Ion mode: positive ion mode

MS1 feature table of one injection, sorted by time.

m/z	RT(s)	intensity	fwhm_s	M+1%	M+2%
672.653	916	2.5e1	4	-	-
302.973	916	2.5e1	11	-	-
117.961	916	2.4e1	7	-	-
509.481	916	1.9e1	7	-	-
831.503	916	1.8e1	9	-	-
536.511	916	5.3e1	11	-	-
799.531	916	4.4e1	9	-	-
534.495	916	3.8e1	12	-	-
284.911	916	3.8e1	8	-	-
650.646	916	3.3e1	7	-	-
413.269	916	2.3e1	7	-	-
649.630	916	2.2e1	4	-	-
144.985	917	5.2e1	18	-	-
138.978	917	3.2e1	18	-	-
638.645	917	2.8e1	4	-	-
509.264	917	2.8e1	9	-	-
100.958	917	2.5e1	23	-	-
684.640	917	2.4e1	6	-	-
973.542	917	2.0e1	6	-	-
578.556	917	5.2e1	8	55	-
494.452	917	4.0e1	8	-	-
551.530	917	3.3e1	7	-	-
423.308	918	7.9e1	5	-	-
600.547	918	2.6e1	4	-	-
871.504	918	2.3e1	2	-	-
518.471	918	2.3e1	10	-	-
967.567	918	2.2e1	5	-	-
688.659	918	2.2e1	5	-	-
468.459	918	2.1e1	8	-	-
554.555	918	4.7e1	5	-	-
574.533	918	4.3e1	24	-	-
463.301	918	3.2e1	4	-	-
559.130	918	3.1e1	4	-	-
800.539	918	2.7e1	11	-	-
338.334	918	2.5e1	5	-	-
649.192	918	2.1e1	3	-	-
441.315	919	6.0e1	5	26	-
618.586	919	4.9e1	4	-	-
588.544	919	4.1e1	13	-	-
485.290	919	3.1e1	3	-	-
450.388	919	2.8e1	7	-	-
553.540	919	2.4e1	7	-	-
629.182	919	2.2e1	7	-	-
186.981	919	5.4e1	11	-	-
617.415	919	5.0e1	3	43	-
634.626	919	4.6e1	7	-	-
600.413	919	4.2e1	5	-	-
560.512	919	3.5e1	7	-	-
526.524	919	3.4e1	8	-	-
660.635	919	3.1e1	4	-	-
601.416	919	3.1e1	5	-	-
480.444	919	2.6e1	6	-	-
628.564	919	2.6e1	4	-	-
648.644	920	4.2e1	4	-	-
567.562	920	2.3e1	6	-	-
686.659	920	2.3e1	4	-	-
186.984	920	5.0e1	7	-	-
828.531	920	4.0e1	4	-	-
637.639	920	2.6e1	16	-	-
591.562	920	2.4e1	19	-	-
670.631	920	2.0e1	4	-	-
427.298	921	7.5e1	11	-	-
582.587	921	3.8e1	4	-	-
558.496	921	2.4e1	5	-	-
587.535	921	1.9e1	9	-	-
568.577	921	4.9e1	8	-	-
610.619	921	4.6e1	12	-	-
508.483	921	4.1e1	15	-	-
664.671	921	4.0e1	10	-	-
526.533	921	3.9e1	4	-	-
605.582	921	2.6e1	4	-	-
633.620	921	2.3e1	7	-	-
539.539	922	3.1e1	5	-	-
450.371	922	2.4e1	3	-	-
556.581	922	2.2e1	4	-	-
702.692	922	1.9e1	3	-	-
577.550	922	2.9e1	10	-	-
666.671	922	2.8e1	6	-	-
786.488	922	2.6e1	4	-	-
670.615	922	2.5e1	6	-	-
675.654	922	2.0e1	3	-	-
515.358	923	3.1e1	8	-	-
593.577	923	3.1e1	8	-	-
609.603	923	2.8e1	4	-	-
635.628	923	2.7e1	3	-	-
600.543	923	2.7e1	4	-	-
529.247	923	6.2e1	36	-	-
536.516	923	5.5e1	5	-	-
580.581	923	5.0e1	3	-	-
560.517	923	4.2e1	10	-	-
630.592	923	3.4e1	6	-	-
543.200	923	3.1e1	6	-	-
603.554	923	2.2e1	3	-	-
117.963	923	1.9e1	6	-	-
513.511	923	1.8e1	4	-	-
508.274	924	6.6e1	5	-	-
590.556	924	5.3e1	10	-	-
582.596	924	3.9e1	3	60	-
644.602	924	3.3e1	9	-	-
991.568	924	2.1e1	4	-	-
